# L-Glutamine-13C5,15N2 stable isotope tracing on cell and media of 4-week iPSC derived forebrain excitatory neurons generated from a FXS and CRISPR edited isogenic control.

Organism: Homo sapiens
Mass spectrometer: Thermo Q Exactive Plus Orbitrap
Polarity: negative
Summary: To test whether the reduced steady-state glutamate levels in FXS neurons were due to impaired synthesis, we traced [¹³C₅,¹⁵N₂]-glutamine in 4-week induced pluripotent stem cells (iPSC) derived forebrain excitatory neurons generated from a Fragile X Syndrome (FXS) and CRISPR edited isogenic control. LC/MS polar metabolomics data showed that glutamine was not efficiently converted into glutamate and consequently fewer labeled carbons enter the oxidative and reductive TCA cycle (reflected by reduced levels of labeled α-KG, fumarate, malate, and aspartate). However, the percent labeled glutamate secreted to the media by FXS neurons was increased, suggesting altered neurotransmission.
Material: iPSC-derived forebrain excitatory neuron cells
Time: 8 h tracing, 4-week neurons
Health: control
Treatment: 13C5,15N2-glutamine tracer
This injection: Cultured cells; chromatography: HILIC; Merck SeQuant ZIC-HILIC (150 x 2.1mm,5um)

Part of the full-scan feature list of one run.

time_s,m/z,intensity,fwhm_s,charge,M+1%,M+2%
12,136.051,5.9e5,10,-,-,-
12,101.023,4.8e5,36,-,-,-
21,227.108,9.6e4,47,-,-,-
22,80.964,4.8e5,9,-,-,-
25,136.051,5.3e5,9,-,-,-
37,76.003,1.1e5,13,-,-,-
52,225.089,2.3e5,4,-,-,-
52,228.089,1.7e5,4,-,-,-
52,237.089,1.3e5,4,1,19,-
52,243.100,1.2e5,4,1,4,12
52,117.019,1.2e5,9,-,-,-
52,224.094,9.4e4,4,-,-,-
53,227.107,9.4e4,6,-,-,-
71,112.984,3.4e5,289,-,-,-
72,117.019,1.7e5,12,-,-,-
72,100.998,1.2e5,19,-,-,-
79,117.019,1.8e5,6,-,-,-
85,117.019,2.7e5,6,-,-,-
85,109.003,8.8e4,19,-,-,-
85,174.041,8.8e4,9,-,-,-
91,117.020,1.7e5,7,-,-,-
95,94.040,1.5e5,25,-,-,-
95,123.030,1.2e5,19,-,-,-
97,117.020,2.9e5,6,-,-,-
97,220.084,1.3e5,7,-,-,-
97,174.041,1.2e5,15,-,-,-
97,119.048,1.2e5,20,-,-,-
97,146.046,1.2e5,17,-,-,-
97,164.057,1.1e5,15,-,-,-
97,181.051,1.1e5,13,-,-,-
97,170.071,1.0e5,15,-,-,-
97,215.105,1.0e5,16,-,-,-
97,207.088,9.9e4,15,-,-,-
97,168.077,9.8e4,13,-,-,-
97,206.068,9.7e4,20,-,-,-
97,215.068,9.3e4,32,-,-,-
97,148.070,9.0e4,25,-,-,-
97,190.081,9.0e4,12,-,-,-
97,199.081,8.7e4,13,-,-,-
97,122.054,8.7e4,44,-,-,-
